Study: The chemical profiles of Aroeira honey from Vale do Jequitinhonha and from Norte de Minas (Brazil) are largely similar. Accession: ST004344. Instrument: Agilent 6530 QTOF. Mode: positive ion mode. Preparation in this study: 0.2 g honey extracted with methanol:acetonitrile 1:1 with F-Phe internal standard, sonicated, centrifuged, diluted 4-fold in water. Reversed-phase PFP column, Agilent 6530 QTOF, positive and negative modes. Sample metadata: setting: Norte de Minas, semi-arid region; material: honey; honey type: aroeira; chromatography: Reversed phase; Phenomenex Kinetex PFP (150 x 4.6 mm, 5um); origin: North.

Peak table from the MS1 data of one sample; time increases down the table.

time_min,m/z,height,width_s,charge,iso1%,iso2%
7.25,419.318,1.0e3,13,-,-,-
7.26,159.067,1.3e3,7,-,-,-
7.26,149.060,2.9e3,20,-,-,-
7.26,166.087,2.1e3,4,-,-,-
7.26,244.944,1.4e3,5,-,-,-
7.26,144.101,1.2e3,12,-,-,-
7.26,140.986,1.1e3,7,-,-,-
7.26,114.949,1.0e3,8,-,-,-
7.27,133.053,1.9e3,5,-,-,-
7.27,180.087,1.9e3,4,-,-,-
7.27,137.965,1.5e3,34,-,-,-
7.27,182.080,1.5e3,3,-,-,-
7.27,254.997,1.2e3,8,-,-,-
7.28,126.092,3.1e3,5,-,-,-
7.28,137.061,1.1e3,10,-,-,-
7.28,170.999,1.1e3,4,-,-,-
7.28,223.074,1.1e3,4,-,-,-
7.28,187.152,1.0e3,18,-,-,-
7.29,395.181,2.6e3,3,-,-,-
7.29,248.128,1.1e3,3,-,-,-
7.30,160.075,2.8e3,4,-,-,-
7.30,190.087,2.2e3,23,-,-,-
7.30,152.984,1.3e3,4,-,-,-
7.30,236.130,1.1e3,3,-,-,-
7.30,365.132,1.0e3,9,-,-,-
7.31,432.189,1.2e3,4,-,-,-
7.31,179.070,1.1e3,15,-,-,-
7.31,191.119,1.1e3,5,-,-,-
7.31,167.051,3.7e3,4,-,-,-
7.31,297.240,2.7e3,9,-,-,-
7.31,449.165,2.4e3,5,-,-,-
7.31,124.076,1.2e3,5,-,-,-
7.31,122.970,1.1e3,7,-,-,-
7.31,107.049,1.1e3,5,-,-,-
7.31,392.286,1.0e3,12,-,-,-
7.31,166.958,9.9e2,10,-,-,-
7.32,170.082,3.7e3,4,-,-,-
7.32,167.048,3.3e3,4,-,-,-
7.32,101.039,2.3e3,5,-,-,-
7.32,117.058,2.2e3,7,-,-,-
7.32,123.059,1.5e3,5,-,-,-
7.32,152.901,1.2e3,3,-,-,-
7.32,222.026,1.1e3,4,-,-,-
7.32,359.134,1.1e3,6,-,-,-
7.32,389.178,1.0e3,12,-,-,-
7.33,128.144,3.1e3,35,-,-,-
7.33,109.045,2.7e3,4,-,-,-
7.33,315.157,2.3e3,8,-,-,-
7.33,111.061,2.0e3,6,-,-,-
7.33,329.171,2.0e3,10,-,-,-
7.33,292.119,1.8e3,15,-,-,-
7.34,144.981,1.0e3,11,-,-,-
7.35,126.968,1.0e3,9,-,-,-
7.35,245.080,1.0e3,6,-,-,-
7.36,263.128,1.1e3,6,-,-,-
7.36,153.093,1.1e3,4,-,-,-
7.37,285.156,1.7e3,4,-,-,-
7.37,441.297,1.3e3,12,-,-,-
7.37,167.033,1.3e3,4,-,-,-
7.37,313.180,1.2e3,13,-,-,-
7.37,140.958,1.2e3,11,-,-,-
7.37,216.978,1.1e3,14,-,-,-
7.37,924.015,1.1e3,18,-,-,-
7.38,100.933,2.1e3,32,-,-,-
7.38,152.904,1.0e3,4,-,-,-
7.38,311.136,1.0e3,6,-,-,-
7.40,161.059,1.7e3,4,-,-,-
7.40,419.315,1.1e3,20,-,-,-
7.41,428.183,4.0e3,4,1,34,-
7.41,176.072,1.3e3,6,-,-,-
7.41,943.987,1.2e3,8,-,-,-
7.41,273.185,1.1e3,17,-,-,-
7.42,360.104,1.4e3,8,-,-,-
7.42,133.064,1.3e3,9,-,-,-
7.42,122.970,1.2e3,5,-,-,-
7.42,115.076,1.0e3,15,-,-,-
7.43,114.952,9.9e2,4,-,-,-
7.44,154.050,3.2e3,3,-,-,-
7.44,448.182,2.3e3,7,1,27,-
7.44,124.992,1.2e3,15,-,-,-
7.44,222.116,1.1e3,4,-,-,-
7.45,159.067,3.6e3,4,-,-,-
7.45,258.170,2.2e3,12,-,-,-
7.45,417.164,1.5e3,3,-,-,-
7.45,470.163,1.3e3,5,-,-,-
7.45,130.085,1.2e3,10,-,-,-
7.45,222.112,1.0e3,4,-,-,-
7.46,123.118,1.2e3,6,-,-,-
7.46,160.075,1.0e3,7,-,-,-
7.47,127.007,1.4e3,11,-,-,-
7.47,167.032,1.0e3,4,-,-,-
7.47,174.149,1.9e3,5,-,-,-
7.48,303.144,1.1e3,9,-,-,-
7.49,215.090,1.3e3,17,-,-,-
7.50,265.024,1.8e3,16,-,-,-
7.50,300.181,1.7e3,5,-,-,-
7.50,322.128,1.1e3,3,-,-,-
7.50,250.086,1.1e3,8,-,-,-
7.50,293.175,9.8e2,3,-,-,-
7.51,197.079,2.2e3,5,-,-,-
